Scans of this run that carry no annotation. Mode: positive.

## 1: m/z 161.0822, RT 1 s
161.0823 100
141.9382 4
134.0713 18
121.0636 28
120.0559 79
119.0859 8
119.0605 11
96.0446 29
95.0608 20
93.8880 5
93.0452 66
83.0450 5
79.0295 8
68.0501 32
54.0347 9

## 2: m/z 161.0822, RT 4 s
161.0826 100
134.0713 9
121.0637 23
120.0556 79
119.0855 5
119.0607 13
111.0556 7
108.0561 5
105.0701 6
96.0447 21
95.0607 11
93.0451 73
92.0500 9
79.0295 10
69.0454 9
68.0501 32
54.0344 11

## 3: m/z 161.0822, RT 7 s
161.0824 96
134.0714 27
133.1026 7
121.0636 33
120.0559 100
119.0601 22
111.0553 11
108.0560 8
105.0700 6
96.0446 27
95.0609 22
93.0451 49
92.0502 7
83.0607 5
79.0295 6
76.9342 5
69.0454 8
68.0500 43
54.0346 14

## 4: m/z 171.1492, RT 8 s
171.1491 72
89.0714 100
83.0863 10
72.0450 77
55.0548 7

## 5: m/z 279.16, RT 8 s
219.0574 6
183.1058 4
149.0233 100
57.0707 5

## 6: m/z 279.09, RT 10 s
219.0576 5
150.0276 4
149.0233 100
57.0705 4

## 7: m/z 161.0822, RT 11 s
161.0824 100
138.0060 5
134.0712 21
121.0639 45
120.0558 99
119.0606 18
108.0555 6
107.0605 5
96.0447 36
95.0609 20
93.0452 79
79.0295 11
68.0500 33
66.0345 4
54.0346 7

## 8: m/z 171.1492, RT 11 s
171.1491 66
89.0714 100
83.0859 16
72.0449 60
55.0551 5

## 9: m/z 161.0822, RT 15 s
161.0823 100
134.9114 5
134.0710 15
133.0131 4
121.0636 28
120.0557 78
119.0859 5
119.0605 19
111.0558 5
108.0557 9
96.0448 23
95.0607 10
93.0451 62
92.0500 8
86.0021 4
79.0296 15
69.0453 6
68.0501 48
67.0299 5
59.9807 4
54.0345 19

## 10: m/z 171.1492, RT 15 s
171.1495 70
89.0715 100
83.0859 21
78.9044 4
72.0450 62

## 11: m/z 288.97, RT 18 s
256.2292 39
139.0060 100
92.9606 47
61.9925 34

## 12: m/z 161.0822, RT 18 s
161.0824 100
134.0717 18
127.8809 4
121.0640 31
120.0559 96
119.0605 19
111.0556 11
105.0699 8
96.0447 24
95.0606 20
93.0451 67
92.0496 6
80.0500 5
79.0297 6
69.0452 9
68.0502 40
67.0297 9
54.0345 8
53.9793 4

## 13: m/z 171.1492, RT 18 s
171.1492 65
89.0715 100
83.0860 8
72.0449 79
62.0379 4

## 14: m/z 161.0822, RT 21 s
161.0824 100
136.0512 3
134.0710 24
121.0638 28
120.0558 77
119.0864 4
119.0606 18
111.0558 7
108.0562 7
107.0606 6
105.0705 3
96.0448 19
95.0606 25
93.0452 77
92.0500 7
79.0296 11
69.0454 6
68.0501 40
67.0299 4
66.0344 4
57.0706 3
54.0346 16

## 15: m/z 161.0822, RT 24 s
161.0822 100
134.0715 25
121.1074 5
121.0641 33
120.0558 91
119.0860 5
119.0608 19
105.0701 9
96.1032 5
96.0448 27
95.0608 26
93.0451 93
92.0495 7
79.0296 9
69.0454 8
68.0501 39
66.0344 5
54.0345 8

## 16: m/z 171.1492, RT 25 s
171.1491 91
93.9503 4
89.0715 100
83.0861 27
72.0450 84

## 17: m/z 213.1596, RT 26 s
137.5196 6
126.3416 5
97.4022 8
96.7746 12
88.0761 100
64.1276 68

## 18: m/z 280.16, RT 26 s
179.8634 6
166.9696 5
150.0266 11
149.0235 100
51.9057 5

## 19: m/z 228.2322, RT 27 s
228.2318 100
130.0313 5
88.0759 7
70.8923 5

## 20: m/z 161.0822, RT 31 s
161.0824 100
134.0713 19
121.0639 30
120.0559 86
119.0854 9
119.0608 9
111.0552 6
110.0602 4
96.0447 19
95.0609 18
94.0410 4
93.0452 67
92.0499 7
79.0297 16
68.0501 36
65.9506 4
64.9939 30
54.0345 15

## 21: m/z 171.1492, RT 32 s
171.1493 82
89.0714 100
83.0860 8
73.0629 5
72.0450 71

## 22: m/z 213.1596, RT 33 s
213.1596 10
131.0811 8
88.0761 100
82.0180 5

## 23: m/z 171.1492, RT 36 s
171.1491 100
89.0714 99
83.0858 10
72.0450 79
58.9344 4

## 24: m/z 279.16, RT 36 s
150.0273 4
149.0233 100
71.0863 5

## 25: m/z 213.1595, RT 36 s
136.4070 5
96.7738 6
90.5239 6
88.0762 100
67.8499 5
66.7248 6
64.5826 13
64.5787 35

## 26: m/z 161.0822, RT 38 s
161.0822 100
136.0506 5
134.0713 20
121.0640 31
120.0558 81
119.0606 23
111.0554 7
108.0557 5
107.0604 6
105.0453 4
96.0448 21
95.0607 20
94.0404 5
93.0452 63
92.0499 11
79.0295 13
69.0454 8
68.0501 37
67.0297 8
64.9973 7
54.0346 14

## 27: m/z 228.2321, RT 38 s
228.2324 100
196.9092 5
157.4967 5
130.0321 8
96.7669 9
90.3210 7
64.6347 28
64.6310 21
62.5529 5
60.1067 5
53.8070 6
51.2709 5

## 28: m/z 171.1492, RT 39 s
171.1492 96
89.0715 100
83.0858 19
72.0450 92

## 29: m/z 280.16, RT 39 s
240.7580 5
203.1131 4
162.0466 5
150.0266 19
149.0233 100
115.9795 5
57.0703 5

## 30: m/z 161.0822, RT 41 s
161.0822 100
136.0505 4
134.0713 18
121.0640 26
120.0559 80
119.0606 22
111.0556 9
108.0561 8
107.0606 5
105.0453 4
96.0448 25
95.0608 18
94.0533 4
94.0404 5
93.0452 64
92.0499 8
79.0297 12
69.0453 8
68.0501 33
67.0298 7
64.9969 4
54.0346 12

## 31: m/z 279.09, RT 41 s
149.0234 100
71.0863 4
57.0705 5
52.9945 3

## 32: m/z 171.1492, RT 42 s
171.1493 80
89.0715 100
83.0860 18
72.0450 67

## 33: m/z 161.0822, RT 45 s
161.0822 100
136.0501 5
134.0714 20
121.0640 28
120.0558 79
119.0606 19
111.0555 9
108.0561 7
107.0605 5
105.0451 4
96.0449 21
95.0608 18
94.0404 5
93.0452 69
92.0499 11
79.0296 13
69.0454 8
68.0501 36
67.0297 6
66.0344 4
64.9949 5
54.0346 11

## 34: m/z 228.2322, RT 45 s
228.2323 100
171.6770 6
169.6716 5
106.4241 6
96.7735 9
87.0646 6
70.4843 6
64.6378 24
64.6342 29

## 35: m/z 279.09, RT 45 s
279.0927 24
150.0262 4
149.0232 100

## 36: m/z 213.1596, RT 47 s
213.1608 29
152.5295 5
137.9922 5
131.2408 6
128.2284 5
113.7493 6
108.4648 6
88.0763 100
64.1340 87
62.3865 6

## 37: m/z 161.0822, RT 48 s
161.0823 100
136.0507 5
134.0714 20
121.0639 32
120.0559 86
119.0607 22
111.0556 9
108.0560 9
107.0608 7
96.0448 27
95.0609 20
94.0403 5
93.0452 68
92.0499 10
80.0500 4
79.0296 13
69.0453 9
68.0501 36
67.0297 7
66.0344 5
64.9989 4
54.0346 14

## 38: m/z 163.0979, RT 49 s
163.0976 60
146.0711 4
140.0818 5
136.0869 16
123.0789 5
122.0714 70
121.0761 4
121.0635 9
113.9639 6
97.0763 3
95.0607 6
82.0530 5
81.0452 85
54.0345 100

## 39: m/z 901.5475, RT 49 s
606.2416 3
605.2389 13
574.2153 5
573.2128 27
563.2269 5
562.2181 4
561.2101 4
555.2020 8
546.2208 21
545.2181 100
535.2358 6
530.2252 4
529.2234 23
527.2070 5
518.2285 8
517.2232 25
501.2344 4
500.2242 5
499.2126 23
473.1921 5
69.0704 5

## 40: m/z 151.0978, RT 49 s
151.0976 99
135.0915 4
134.0712 9
124.0870 14
111.0793 100
110.0834 7
110.0715 42
109.0765 14
107.0606 3
97.0764 3
84.0561 5
83.0608 8
82.0656 3
69.0453 19
68.0500 11
68.0330 4
67.0296 9

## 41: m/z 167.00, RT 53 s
157.0109 100
152.9302 24
150.9512 13
143.9669 14
142.9668 51
141.0159 15
139.0002 20
134.9559 7
134.9198 100
116.9092 18
115.9840 10
115.9643 12
114.9863 9
102.9481 8
90.9481 15
79.0217 58
78.0139 21
72.9376 10
71.9299 10
62.9905 10
62.0191 9
61.0113 30

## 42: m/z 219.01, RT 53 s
219.0098 11
200.9997 6
196.9569 10
192.9622 68
178.9459 12
174.9517 10
168.9618 8
159.0066 100
158.9538 4
158.0141 14
157.0110 58
152.9668 27
150.9510 50
139.0002 4
134.9562 68
133.9593 4
89.9405 4
79.0217 6
63.0071 4
61.0113 35

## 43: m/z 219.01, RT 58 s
219.0101 8
200.9991 5
192.9622 55
178.9461 5
174.9514 9
159.0066 100
158.0141 13
157.0110 60
152.9666 8
150.9509 18
134.9562 21
61.0114 24

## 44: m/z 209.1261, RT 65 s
209.1260 66
204.9376 3
203.9382 100
186.9267 18
185.9641 22
185.9279 48
184.9689 15
174.9848 4
167.9535 13
167.9173 4
152.9303 3
149.0596 3
147.1161 3
145.0682 9
134.9199 12
107.0858 4
81.0703 15
79.0218 3
61.0114 4

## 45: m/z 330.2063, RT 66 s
330.2064 40
313.1985 17
312.1956 100
295.1875 6
294.1848 58
283.1688 10
265.1599 5
212.1067 10
202.1220 3
200.1069 12
186.0910 6
66.0521 4

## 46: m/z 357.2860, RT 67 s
357.2857 45
341.2615 4
340.2589 33
339.2751 14
322.2480 13
245.2051 5
244.2017 50
228.1785 8
227.1751 100
226.1915 8
210.1487 3
209.1645 24
131.1178 30
115.0949 4
114.0915 92
113.1078 7
96.0812 13
61.0112 4

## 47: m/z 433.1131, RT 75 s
323.0901 10
309.0755 38
301.0712 10
281.0805 27
267.0649 19
261.0394 9
249.0396 13
239.0698 17
233.0444 8
231.0289 28
219.0286 26
215.0335 12
205.0495 8
191.0338 8
183.0289 13
177.0181 28
173.0233 13
165.0182 32
139.0390 12
107.0494 100
85.0288 9
63.9993 18

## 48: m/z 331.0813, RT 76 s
313.0700 9
285.0752 21
267.0648 13
257.0806 46
239.0697 34
196.0325 4
195.0287 81
191.0337 18
177.0180 4
173.0233 12
163.0387 4
135.0436 8
107.0494 100
85.0288 4

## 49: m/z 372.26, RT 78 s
294.9543 100
294.9232 7
225.8863 5
223.8902 9
133.0858 35
89.0600 94
79.0217 10
61.0113 5

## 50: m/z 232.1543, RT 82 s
214.1435 25
132.1018 17
115.0946 4
114.0915 100
101.0602 4
96.0812 5
69.0704 4
55.0549 6

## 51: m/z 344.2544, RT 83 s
327.2264 13
326.2433 15
244.2019 13
228.1592 14
227.1751 32
133.0858 3
131.1180 21
114.0916 100
96.0811 6
89.0601 12
79.0217 4
64.0416 5
64.0378 7

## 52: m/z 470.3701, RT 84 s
470.3694 41
453.3426 24
452.3563 15
435.3304 5
358.2879 7
357.2856 42
341.2621 3
340.2585 38
339.2753 14
322.2485 35
244.2014 49
228.1790 7
228.1589 9
227.1751 79
226.1909 19
210.1682 6
209.1647 45
131.1178 19
114.0915 100
113.1074 9
96.0812 22

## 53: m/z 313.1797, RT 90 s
313.1794 14
295.1696 31
277.1590 16
267.1744 16
253.1591 7
243.1005 22
227.1065 46
225.1266 13
215.1065 14
213.1261 7
211.1111 14
209.0960 14
201.0911 47
199.1116 23
197.0961 22
185.0964 12
183.0803 12
157.0647 7
147.0808 12
97.0651 100
95.0860 15
69.0705 36

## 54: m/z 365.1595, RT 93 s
346.2091 23
330.1425 13
329.1380 100
311.1273 97
301.1429 15
293.1173 29
287.1275 17
287.0907 12
283.1324 57
269.0809 13
265.1219 28
259.0969 12
257.1173 33
251.0690 17
245.0815 23
235.0601 17
233.0800 23
219.0649 77
191.0705 11
111.0808 12
71.0499 17
69.0704 12

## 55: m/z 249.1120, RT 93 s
249.1118 100
231.1012 23
221.1168 7
216.0783 12
205.0843 7
204.0780 33
199.0750 9
189.0909 29
188.9249 12
187.0752 54
173.0592 8
171.0802 17
170.9139 7
170.0720 8
161.0960 23
159.0804 77
157.0648 17
145.0649 8
143.0856 10
141.0697 7
131.0855 36
129.0700 24

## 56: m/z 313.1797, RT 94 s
313.1797 55
295.1694 36
277.1585 67
267.1736 40
267.1393 18
266.1302 24
262.1352 39
253.1576 22
252.1515 25
249.1276 27
248.1198 18
237.1268 19
235.1104 18
227.1058 17
225.1273 20
223.1112 31
211.1115 54
199.1114 18
173.0597 17
111.0807 71
109.1014 100
95.0859 21

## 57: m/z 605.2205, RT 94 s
605.2209 100
444.1682 9
443.1670 89
442.1597 11
428.1432 6
427.1348 27
411.1425 9
182.9412 5
175.9111 5
88.0537 4

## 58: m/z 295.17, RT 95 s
295.1666 29
280.1450 9
277.1587 36
267.1741 8
266.1300 8
262.1350 33
252.1501 13
251.1425 7
249.1269 14
248.1189 12
239.1420 5
237.1265 8
235.1116 12
234.9880 100
225.8856 10
225.1273 8
223.1119 9
216.9771 19
211.1118 12
173.0961 7
173.0597 12
61.0111 6

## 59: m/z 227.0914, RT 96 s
209.0807 15
182.0527 8
181.0833 5
181.0493 100
179.0701 3
167.0031 6
155.0701 35
140.0467 42
123.0439 8
73.0290 46
55.0186 5

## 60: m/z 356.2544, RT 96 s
244.2017 5
227.1751 13
208.1331 17
190.1226 5
131.1179 11
115.0949 3
114.0915 100
113.1076 3
113.0597 7
96.0811 7
85.0653 9

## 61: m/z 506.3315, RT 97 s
506.3313 100
409.1966 1
374.9137 1
101.8601 1
55.0631 1
54.0093 1
50.8947 1

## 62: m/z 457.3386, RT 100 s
440.3133 7
439.3272 12
357.2848 5
340.2580 12
327.2280 7
244.2018 17
228.1589 21
227.1749 37
209.1649 8
131.1182 12
114.0915 100
96.0811 7

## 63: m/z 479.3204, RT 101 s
479.3200 100
275.0085 1
63.9897 3
63.9859 19
63.8833 1

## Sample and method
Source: Euphorbiaceae
Mass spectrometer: Q-Exactive Plus
Preparation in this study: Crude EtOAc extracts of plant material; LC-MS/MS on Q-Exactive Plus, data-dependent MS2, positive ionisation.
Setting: New Caledonia
Material: plant crude extract
Method: Q-Exactive Plus, ddMS2, positive mode
Extract: ethyl acetate
Data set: New Caledonian Euphorbiaceae part2
MassIVE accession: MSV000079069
